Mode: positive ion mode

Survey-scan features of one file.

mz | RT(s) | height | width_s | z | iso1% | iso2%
112.519 | 490 | 1.1e1 | 10 | - | - | -
149.952 | 490 | 8.2e0 | 5 | - | - | -
282.913 | 492 | 6.1e0 | 5 | - | - | -
147.967 | 492 | 4.1e0 | 3 | - | - | -
137.959 | 492 | 3.0e0 | 5 | - | - | -
140.994 | 492 | 1.1e1 | 5 | - | - | -
208.948 | 492 | 8.1e0 | 4 | - | - | -
153.987 | 492 | 6.9e0 | 6 | - | - | -
114.973 | 493 | 1.0e1 | 5 | - | - | -
149.138 | 493 | 2.0e0 | 5 | - | - | -
228.204 | 493 | 2.1e1 | 3 | - | - | -
110.519 | 494 | 4.1e0 | 3 | - | - | -
111.519 | 494 | 1.5e1 | 5 | - | - | -
201.008 | 495 | 6.1e0 | 5 | - | - | -
129.957 | 495 | 5.1e0 | 5 | - | - | -
131.978 | 495 | 3.0e0 | 4 | - | - | -
228.195 | 496 | 2.0e1 | 6 | - | - | -
144.983 | 496 | 8.1e0 | 2 | - | - | -
111.987 | 496 | 2.1e1 | 9 | - | - | -
171.164 | 496 | 5.1e0 | 4 | - | - | -
102.034 | 496 | 3.3e0 | 4 | - | - | -
130.015 | 497 | 6.2e0 | 3 | - | - | -
111.523 | 498 | 1.5e1 | 6 | - | - | -
258.894 | 499 | 1.3e1 | 4 | - | - | -
139.990 | 499 | 1.8e1 | 6 | - | - | -
100.017 | 499 | 6.1e0 | 3 | - | - | -
154.995 | 500 | 2.0e1 | 4 | - | - | -
142.960 | 500 | 1.0e1 | 3 | - | - | -
110.020 | 501 | 3.0e1 | 42 | - | - | -
243.888 | 501 | 1.2e1 | 5 | - | - | -
117.935 | 501 | 1.1e1 | 4 | - | - | -
145.929 | 501 | 1.2e1 | 3 | - | - | -
100.013 | 502 | 7.1e0 | 3 | - | - | -
139.994 | 503 | 2.3e1 | 4 | - | - | -
153.982 | 503 | 1.0e1 | 8 | - | - | -
146.952 | 503 | 2.0e0 | 4 | - | - | -
228.197 | 503 | 1.5e1 | 4 | - | - | -
101.506 | 503 | 2.0e0 | 4 | - | - | -
159.969 | 504 | 1.8e1 | 6 | - | - | -
187.961 | 504 | 7.1e0 | 3 | - | - | -
182.984 | 504 | 2.0e1 | 7 | - | - | -
150.459 | 505 | 2.0e0 | 5 | - | - | -
169.977 | 505 | 1.8e1 | 3 | - | - | -
112.962 | 505 | 1.2e1 | 4 | - | - | -
126.954 | 505 | 6.1e0 | 4 | - | - | -
146.956 | 505 | 2.0e0 | 5 | - | - | -
156.969 | 506 | 1.1e1 | 4 | - | - | -
112.517 | 506 | 8.1e0 | 4 | - | - | -
127.969 | 506 | 5.1e0 | 4 | - | - | -
147.932 | 506 | 3.0e0 | 3 | - | - | -
139.989 | 507 | 1.7e1 | 4 | - | - | -
143.962 | 507 | 1.5e1 | 5 | - | - | -
102.014 | 507 | 1.3e1 | 4 | - | - | -
141.002 | 507 | 6.1e0 | 5 | - | - | -
101.073 | 507 | 8.1e0 | 5 | - | - | -
144.983 | 508 | 7.5e0 | 3 | - | - | -
111.983 | 509 | 2.4e1 | 7 | - | - | -
100.510 | 509 | 2.2e1 | 19 | - | - | -
112.959 | 509 | 1.1e1 | 3 | - | - | -
275.875 | 509 | 5.1e0 | 5 | - | - | -
139.992 | 509 | 2.5e1 | 4 | - | - | -
158.003 | 510 | 1.9e1 | 9 | - | - | -
282.915 | 510 | 7.1e0 | 3 | - | - | -
236.946 | 511 | 9.1e0 | 5 | - | - | -
113.018 | 511 | 8.1e0 | 4 | - | - | -
115.967 | 511 | 2.1e1 | 18 | - | - | -
171.994 | 512 | 1.4e1 | 14 | - | - | -
102.014 | 512 | 1.0e1 | 5 | - | - | -
236.156 | 512 | 2.0e0 | 6 | - | - | -
143.960 | 513 | 1.2e1 | 4 | - | - | -
127.969 | 513 | 4.1e0 | 4 | - | - | -
258.890 | 514 | 1.9e1 | 3 | - | - | -
110.521 | 514 | 8.1e0 | 3 | - | - | -
114.967 | 514 | 8.1e0 | 4 | - | - | -
204.968 | 514 | 5.1e0 | 5 | - | - | -
114.017 | 514 | 3.0e0 | 5 | - | - | -
111.981 | 514 | 2.1e1 | 7 | - | - | -
156.994 | 514 | 9.4e0 | 6 | - | - | -
113.016 | 515 | 1.1e1 | 3 | - | - | -
169.979 | 516 | 1.8e1 | 8 | - | - | -
125.966 | 516 | 5.1e0 | 2 | - | - | -
113.070 | 516 | 3.0e0 | 4 | - | - | -
139.990 | 517 | 2.2e1 | 6 | - | - | -
158.003 | 517 | 1.6e1 | 8 | - | - | -
130.011 | 517 | 1.2e1 | 5 | - | - | -
286.887 | 517 | 4.1e0 | 3 | - | - | -
199.982 | 519 | 6.1e0 | 5 | - | - | -
236.939 | 519 | 6.1e0 | 3 | - | - | -
102.093 | 520 | 5.1e0 | 5 | - | - | -
143.960 | 520 | 2.0e1 | 4 | - | - | -
111.520 | 520 | 1.6e1 | 15 | - | - | -
139.020 | 520 | 3.0e0 | 4 | - | - | -
155.983 | 521 | 4.1e0 | 4 | - | - | -
159.971 | 521 | 1.0e1 | 4 | - | - | -
114.969 | 523 | 8.0e0 | 3 | - | - | -
137.971 | 523 | 4.1e0 | 5 | - | - | -
143.963 | 523 | 1.8e1 | 4 | - | - | -
157.029 | 523 | 2.0e0 | 5 | - | - | -
169.978 | 524 | 2.4e1 | 4 | - | - | -
140.996 | 524 | 1.2e1 | 4 | - | - | -
110.518 | 524 | 4.1e0 | 5 | - | - | -
154.995 | 525 | 2.3e1 | 3 | - | - | -
115.967 | 525 | 1.6e1 | 3 | - | - | -
113.017 | 525 | 1.3e1 | 3 | - | - | -
112.955 | 525 | 1.1e1 | 5 | - | - | -
102.027 | 525 | 5.1e0 | 6 | - | - | -
276.206 | 526 | 2.0e0 | 4 | - | - | -
169.984 | 527 | 1.6e1 | 3 | - | - | -
129.946 | 527 | 4.1e0 | 5 | - | - | -
184.984 | 528 | 1.5e1 | 3 | - | - | -
201.010 | 528 | 1.3e1 | 3 | - | - | -
149.952 | 528 | 9.6e0 | 4 | - | - | -
101.008 | 528 | 4.1e0 | 5 | - | - | -
204.969 | 528 | 4.1e0 | 5 | - | - | -
101.963 | 528 | 3.0e0 | 5 | - | - | -
112.957 | 528 | 1.0e1 | 3 | - | - | -
147.966 | 529 | 1.0e1 | 3 | - | - | -
138.986 | 529 | 6.1e0 | 6 | - | - | -
140.966 | 530 | 7.1e0 | 4 | - | - | -
102.014 | 530 | 6.7e0 | 6 | - | - | -
333.204 | 530 | 3.0e0 | 2 | - | - | -
144.997 | 530 | 7.6e0 | 3 | - | - | -
102.131 | 530 | 6.1e0 | 5 | - | - | -
231.965 | 530 | 2.0e0 | 6 | - | - | -
126.966 | 531 | 9.1e0 | 3 | - | - | -
111.985 | 531 | 2.6e1 | 24 | - | - | -
258.890 | 531 | 1.2e1 | 5 | - | - | -
113.016 | 532 | 9.1e0 | 4 | - | - | -
128.039 | 532 | 3.0e0 | 6 | - | - | -
129.042 | 533 | 3.0e0 | 3 | - | - | -
110.020 | 533 | 3.2e1 | 50 | - | - | -
156.968 | 533 | 1.8e1 | 6 | - | - | -
171.991 | 534 | 1.4e1 | 3 | - | - | -
182.986 | 534 | 2.3e1 | 5 | - | - | -
110.523 | 534 | 6.1e0 | 3 | - | - | -
102.028 | 535 | 6.1e0 | 5 | - | - | -
131.972 | 535 | 5.4e0 | 4 | - | - | -
127.976 | 535 | 3.0e0 | 4 | - | - | -
199.988 | 536 | 1.0e1 | 4 | - | - | -
100.510 | 536 | 2.3e1 | 29 | - | - | -
275.195 | 536 | 7.1e0 | 8 | - | - | -
321.939 | 536 | 2.0e0 | 4 | - | - | -
169.979 | 537 | 2.1e1 | 6 | - | - | -
184.995 | 537 | 1.5e1 | 6 | - | - | -
176.964 | 537 | 6.1e0 | 3 | - | - | -
155.979 | 537 | 5.1e0 | 5 | - | - | -
109.019 | 537 | 4.1e0 | 3 | - | - | -
154.992 | 538 | 2.0e1 | 7 | - | - | -
143.965 | 538 | 2.0e1 | 4 | - | - | -
114.975 | 538 | 1.3e1 | 8 | - | - | -
489.138 | 538 | 4.1e0 | 3 | - | - | -
111.521 | 539 | 1.6e1 | 14 | - | - | -
115.964 | 539 | 1.3e1 | 5 | - | - | -
119.051 | 539 | 7.1e0 | 4 | - | - | -
101.013 | 539 | 3.0e0 | 7 | - | - | -
137.986 | 539 | 8.9e0 | 3 | - | - | -
410.176 | 540 | 2.2e1 | 5 | - | - | -
112.957 | 540 | 1.4e1 | 4 | - | - | -
420.240 | 540 | 8.1e0 | 6 | - | - | -
146.980 | 540 | 5.1e0 | 4 | - | - | -
121.069 | 540 | 3.1e1 | 4 | - | - | -
486.099 | 540 | 1.8e1 | 5 | - | - | -
426.137 | 540 | 4.1e0 | 5 | - | - | -
178.985 | 540 | 2.0e0 | 5 | - | - | -
112.521 | 541 | 1.0e1 | 5 | - | - | -
404.219 | 542 | 3.5e1 | 2 | - | - | -
267.125 | 542 | 2.3e1 | 4 | - | - | -
476.260 | 542 | 5.5e0 | 6 | - | - | -
122.068 | 542 | 4.1e0 | 3 | - | - | -
486.114 | 542 | 2.0e1 | 6 | - | - | -
154.994 | 543 | 2.2e1 | 4 | - | - | -
419.231 | 544 | 3.0e1 | 9 | - | - | -
487.115 | 544 | 9.1e0 | 4 | - | - | -
235.019 | 544 | 5.1e0 | 5 | - | - | -
172.000 | 544 | 1.5e1 | 3 | - | - | -
121.069 | 545 | 3.6e1 | 4 | - | - | -
117.960 | 545 | 1.0e1 | 4 | - | - | -
100.956 | 545 | 3.0e0 | 4 | - | - | -
271.498 | 545 | 2.0e0 | 4 | - | - | -
142.995 | 546 | 6.0e0 | 2 | - | - | -
163.999 | 546 | 4.1e0 | 4 | - | - | -
466.222 | 546 | 2.5e1 | 4 | - | - | -
115.968 | 546 | 2.3e1 | 8 | - | - | -
109.025 | 546 | 2.0e0 | 4 | - | - | -
100.508 | 547 | 2.5e1 | 4 | - | - | -
182.986 | 548 | 2.0e1 | 4 | - | - | -
141.004 | 548 | 8.1e0 | 8 | - | - | -
154.993 | 548 | 2.2e1 | 4 | - | - | -
263.896 | 548 | 3.0e0 | 4 | - | - | -
148.968 | 548 | 2.0e0 | 3 | - | - | -
419.231 | 549 | 3.1e1 | 5 | - | - | -
169.978 | 549 | 2.1e1 | 12 | - | - | -
122.066 | 549 | 3.0e0 | 6 | - | - | -
100.511 | 550 | 2.2e1 | 12 | - | - | -
158.006 | 550 | 1.6e1 | 9 | - | - | -
467.246 | 550 | 1.1e1 | 3 | - | - | -
163.085 | 550 | 3.0e0 | 4 | - | - | -
201.007 | 551 | 8.7e0 | 3 | - | - | -
154.996 | 552 | 2.4e1 | 3 | - | - | -
155.980 | 552 | 5.1e0 | 4 | - | - | -
